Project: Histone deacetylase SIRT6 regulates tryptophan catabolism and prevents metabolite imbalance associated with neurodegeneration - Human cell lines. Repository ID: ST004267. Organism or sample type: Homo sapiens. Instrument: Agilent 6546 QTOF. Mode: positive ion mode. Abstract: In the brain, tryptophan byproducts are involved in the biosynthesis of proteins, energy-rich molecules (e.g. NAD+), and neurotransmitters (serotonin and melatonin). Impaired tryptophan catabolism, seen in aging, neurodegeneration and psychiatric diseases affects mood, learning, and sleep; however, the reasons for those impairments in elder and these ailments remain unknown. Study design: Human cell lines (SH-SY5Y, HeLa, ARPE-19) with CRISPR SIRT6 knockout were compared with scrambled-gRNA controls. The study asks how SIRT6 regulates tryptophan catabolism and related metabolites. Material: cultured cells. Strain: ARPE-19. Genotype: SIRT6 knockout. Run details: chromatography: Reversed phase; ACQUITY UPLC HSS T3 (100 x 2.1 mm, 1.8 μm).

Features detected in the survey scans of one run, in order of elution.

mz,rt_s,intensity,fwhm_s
525.287,464,1.3e5,5
289.100,464,6.6e4,5
520.331,464,3.7e4,5
280.154,464,3.5e4,5
360.212,464,2.1e4,13
267.131,464,2.1e4,5
342.238,464,2.0e4,28
104.070,464,1.8e4,124
229.104,465,1.2e5,5
321.987,465,4.3e4,178
90.008,465,1.6e4,59
150.127,467,1.1e5,6
274.110,467,6.1e4,5
489.265,467,5.3e4,5
334.222,467,4.8e4,5
241.108,467,4.7e4,9
118.094,467,3.3e4,49
167.012,467,3.0e4,301
162.112,467,2.2e4,117
209.078,467,1.7e4,6
130.008,467,1.6e4,55
264.195,468,8.3e4,5
302.196,468,7.9e4,9
609.308,468,3.4e4,5
302.206,468,2.4e4,10
642.391,468,2.3e4,5
726.339,468,1.8e4,5
258.115,469,1.2e5,11
452.750,469,1.7e4,5
569.313,470,8.4e4,5
173.165,470,5.3e4,5
275.103,470,2.9e4,5
398.819,470,2.9e4,5
539.266,470,2.7e4,5
332.217,470,2.0e4,6
374.228,470,2.0e4,14
296.151,470,1.6e4,5
279.229,470,1.6e4,118
173.078,470,1.6e4,51
359.228,470,1.6e4,6
475.325,472,7.6e4,5
423.236,472,4.2e4,5
453.342,472,2.2e4,5
253.141,473,2.4e4,11
584.499,473,2.0e4,5
584.700,473,1.7e4,5
584.298,473,1.6e4,6
199.094,474,1.2e5,10
196.094,474,1.1e5,6
61.007,474,4.3e4,317
197.078,474,3.7e4,6
128.107,474,3.1e4,8
83.060,474,2.4e4,343
82.026,474,1.7e4,49
102.055,474,1.6e4,60
318.164,476,3.9e4,5
160.096,476,2.6e4,5
167.154,476,2.5e4,5
151.035,476,1.9e4,63
819.147,477,5.9e4,9
744.679,477,5.7e4,8
819.247,477,5.6e4,9
868.366,477,5.2e4,6
879.357,477,3.5e4,5
909.716,477,3.5e4,8
818.846,477,3.2e4,8
744.952,477,3.2e4,8
745.044,477,2.3e4,9
682.707,477,2.2e4,6
682.875,477,2.0e4,5
682.789,477,1.8e4,6
682.623,477,1.7e4,6
210.110,478,1.2e5,6
779.518,478,9.1e4,8
779.427,478,7.1e4,8
857.269,478,6.5e4,8
818.946,478,6.2e4,8
819.047,478,6.1e4,9
779.792,478,5.8e4,9
714.726,478,5.7e4,8
188.128,478,5.4e4,6
744.770,478,5.3e4,8
714.809,478,5.3e4,8
909.828,478,5.1e4,9
744.589,478,4.7e4,8
952.855,478,4.6e4,9
744.861,478,4.4e4,8
910.274,478,3.9e4,8
779.337,478,3.7e4,9
779.883,478,3.6e4,8
303.077,478,3.5e4,5
744.497,478,3.2e4,6
819.447,478,2.8e4,6
170.117,478,2.7e4,8
714.475,478,2.5e4,8
225.109,478,2.4e4,6
818.745,478,2.2e4,6
819.547,478,1.9e4,5
705.138,478,1.8e4,6
705.223,478,1.8e4,6
859.767,478,1.7e4,6
745.135,478,1.7e4,5
779.609,479,7.7e4,8
857.469,479,7.7e4,8
857.570,479,7.5e4,8
779.700,479,7.5e4,8
857.369,479,7.3e4,8
952.408,479,6.1e4,10
952.520,479,6.1e4,9
952.632,479,5.7e4,10
766.700,479,5.3e4,13
909.937,479,5.3e4,16
714.642,479,5.1e4,9
714.559,479,4.8e4,8
857.169,479,4.2e4,8
712.007,479,3.6e4,13
711.936,479,3.2e4,13
952.964,479,3.1e4,8
906.098,479,2.9e4,15
857.871,479,2.5e4,8
779.974,479,2.3e4,6
857.068,479,2.3e4,6
769.334,479,2.2e4,6
803.845,479,2.2e4,5
769.149,479,2.1e4,6
906.280,479,2.1e4,11
769.242,479,2.1e4,8
845.964,479,2.0e4,6
846.066,479,2.0e4,9
769.059,479,1.9e4,6
715.059,479,1.8e4,5
659.825,479,1.8e4,6
659.902,479,1.8e4,5
659.748,479,1.8e4,5
846.166,479,1.7e4,6
769.424,479,1.7e4,6
664.674,479,1.7e4,6
705.305,479,1.6e4,5
939.848,479,1.6e4,6
659.671,479,1.6e4,5
761.192,481,1.1e5,6
766.777,481,5.3e4,14
766.623,481,5.0e4,13
830.424,481,5.0e4,13
766.854,481,4.3e4,13
766.931,481,3.8e4,13
830.758,481,3.6e4,13
906.008,481,3.5e4,13
766.546,481,3.3e4,13
712.079,481,3.3e4,13
996.307,481,3.1e4,15
905.825,481,3.1e4,13
830.341,481,3.0e4,15
245.185,481,3.0e4,8
712.150,481,2.8e4,13
830.841,481,2.8e4,10
830.256,481,2.7e4,10
906.188,481,2.7e4,11
996.206,481,2.6e4,13
767.007,481,2.5e4,13
905.734,481,2.4e4,14
712.223,481,2.4e4,14
766.468,481,2.0e4,10
767.085,481,1.9e4,11
779.245,481,1.8e4,6
344.253,481,1.7e4,16
830.507,482,5.0e4,14
905.916,482,4.4e4,10
996.506,482,3.8e4,14
996.607,482,3.1e4,13
267.119,482,2.5e4,8
711.864,482,2.1e4,11
891.800,483,8.7e4,6
845.153,483,7.2e4,14
910.164,483,6.2e4,19
845.297,483,6.1e4,14
669.352,483,6.1e4,6
845.368,483,6.0e4,14
845.082,483,5.4e4,14
788.878,483,5.0e4,14
910.242,483,4.7e4,15
669.102,483,4.0e4,5
910.392,483,3.8e4,16
845.011,483,3.7e4,14
899.462,483,3.6e4,5
996.407,483,3.2e4,14
909.855,483,2.4e4,10
846.867,483,2.1e4,9
951.005,483,2.0e4,15
739.887,483,2.0e4,11
951.063,483,1.9e4,11
846.795,483,1.9e4,11
950.945,483,1.7e4,15
906.459,483,1.7e4,8
739.511,483,1.6e4,10
238.045,484,1.3e5,5
845.225,484,7.3e4,14
788.944,484,5.5e4,13
993.063,484,5.3e4,19
881.502,484,5.2e4,21
910.088,484,5.1e4,13
137.031,484,4.9e4,5
239.138,484,4.8e4,5
789.011,484,4.6e4,13
845.440,484,4.6e4,14
910.011,484,4.2e4,14
910.319,484,4.2e4,14
985.844,484,3.4e4,13
195.095,484,3.3e4,5
788.744,484,3.0e4,13
910.474,484,3.0e4,19
993.312,484,3.0e4,20
985.761,484,2.9e4,13
739.824,484,2.7e4,11
845.584,484,2.7e4,14
933.589,484,2.5e4,16
986.179,484,2.5e4,11
739.574,484,2.4e4,13
996.807,484,2.3e4,14
934.941,484,2.2e4,16
835.054,484,2.2e4,20
985.676,484,2.0e4,11
950.886,484,1.8e4,11
846.652,484,1.8e4,10
986.262,484,1.8e4,9
114.066,484,1.7e4,125
196.094,486,1.3e5,5
991.689,486,1.2e5,19
881.279,486,1.2e5,19
881.168,486,1.2e5,19
881.112,486,1.1e5,18
933.354,486,9.6e4,20
932.706,486,8.6e4,19
991.751,486,8.4e4,19
881.056,486,8.4e4,18
992.498,486,8.3e4,18
990.874,486,8.0e4,19
881.446,486,7.1e4,18
992.812,486,6.9e4,20
933.413,486,6.8e4,19
881.000,486,6.1e4,18
991.813,486,5.5e4,18
932.645,486,5.1e4,19
788.811,486,4.9e4,14
933.472,486,4.6e4,18
660.130,486,4.1e4,5
881.557,486,4.0e4,18
990.810,486,3.3e4,19
934.647,486,3.1e4,15
985.927,486,3.1e4,13
934.706,486,3.0e4,16
934.824,486,2.9e4,19
739.762,486,2.9e4,14
239.089,486,2.8e4,8
934.765,486,2.7e4,25
835.002,486,2.6e4,16
834.897,486,2.6e4,16
844.939,486,2.2e4,13
845.656,486,1.9e4,11
296.003,486,1.9e4,5
788.677,486,1.9e4,13
846.724,486,1.9e4,10
834.738,486,1.8e4,16
789.277,486,1.7e4,11
881.224,487,1.3e5,19
992.749,487,8.8e4,19
993.125,487,4.3e4,19
880.945,487,3.5e4,19
739.699,487,3.5e4,13
789.145,487,3.1e4,15
934.529,487,3.1e4,20
834.949,487,2.7e4,18
789.212,487,2.5e4,13
739.635,487,2.5e4,13
881.612,487,2.4e4,24
834.792,487,2.4e4,18
934.886,487,2.2e4,23
932.587,487,2.2e4,21
880.889,487,1.9e4,21
992.561,488,9.1e4,19
318.181,488,9.0e4,5
933.531,488,3.0e4,19
934.588,488,2.8e4,20
990.745,488,1.8e4,10
861.055,488,1.7e4,9
994.371,488,1.7e4,14
313.154,489,1.2e5,5
186.112,489,4.7e4,8
209.078,489,4.2e4,5
241.107,489,3.7e4,6
934.470,489,3.6e4,21
911.775,489,3.2e4,26
834.844,489,2.9e4,18
994.060,489,2.8e4,20
993.810,489,2.4e4,21
545.270,491,5.1e4,5
934.235,491,4.1e4,20
748.568,491,1.8e4,26
997.323,492,4.2e4,26
997.562,492,3.9e4,29
722.583,492,3.4e4,31
993.934,492,3.0e4,19
934.117,492,2.9e4,20
911.080,492,2.5e4,26
776.810,492,2.3e4,30
993.872,492,2.2e4,18
910.732,493,7.6e4,33
910.994,493,5.0e4,30
838.234,493,4.7e4,25
952.306,493,4.1e4,34
872.660,493,3.5e4,29
911.643,493,2.6e4,33
872.618,493,2.2e4,23
911.906,493,2.2e4,26
911.601,493,2.0e4,33
698.564,493,1.7e4,24
226.105,494,1.0e5,10
872.785,494,7.6e4,25
910.688,494,7.0e4,28
748.317,494,6.6e4,24
872.743,494,5.7e4,33
806.034,494,4.1e4,26
722.548,494,4.0e4,20
123.044,494,3.8e4,5
992.311,494,3.1e4,18
722.687,494,2.6e4,25
912.730,494,2.2e4,20
838.314,494,2.1e4,20
837.754,494,2.0e4,25
806.149,494,1.8e4,25
910.514,494,1.8e4,28
837.954,496,9.9e4,26
838.034,496,9.3e4,30
837.994,496,9.2e4,33
775.995,496,9.1e4,29
872.910,496,8.7e4,26
838.074,496,8.3e4,31
775.921,496,7.8e4,25
952.037,496,5.8e4,25
872.703,496,5.0e4,21
997.468,496,4.6e4,26
722.617,496,3.8e4,24
951.946,496,3.4e4,25
997.658,496,3.3e4,21
806.687,496,3.2e4,30
806.072,496,3.1e4,30
722.444,496,2.6e4,26
806.763,496,2.4e4,21
997.231,496,2.4e4,31
997.182,496,2.3e4,21
776.292,496,2.2e4,19
874.614,496,2.2e4,26
998.612,496,2.0e4,26
911.124,496,2.0e4,24
998.561,496,1.9e4,29
951.857,496,1.8e4,20
807.380,496,1.7e4,13
698.497,496,1.7e4,23
748.102,496,1.7e4,24
872.869,497,9.5e4,29
872.827,497,9.2e4,29
776.032,497,8.6e4,30
837.914,497,8.4e4,30
838.115,497,8.2e4,29
776.070,497,8.1e4,23
910.819,497,8.0e4,30
805.918,497,7.7e4,29
910.863,497,7.6e4,26
838.154,497,7.2e4,26
952.129,497,6.5e4,25
748.389,497,6.4e4,26
952.175,497,6.2e4,31
952.220,497,5.9e4,31
805.995,497,5.4e4,26
910.644,497,5.4e4,31
952.265,497,5.3e4,29
838.195,497,5.2e4,29
910.602,497,5.0e4,28
837.834,497,4.9e4,31
951.992,497,4.6e4,33
997.372,497,4.6e4,26
910.556,497,3.4e4,33
997.276,497,3.2e4,30
873.162,497,3.1e4,21
776.847,497,2.7e4,19
838.754,497,2.6e4,24
776.736,497,2.5e4,20
722.721,497,2.4e4,18
951.900,497,2.3e4,25
775.773,497,1.9e4,29
874.743,497,1.9e4,24
807.454,497,1.9e4,16
952.493,497,1.8e4,21
698.430,497,1.6e4,23
805.802,498,1.0e5,29
805.880,498,9.9e4,26
805.841,498,9.7e4,33
775.958,498,8.8e4,28
910.776,498,8.4e4,29
872.952,498,8.3e4,29
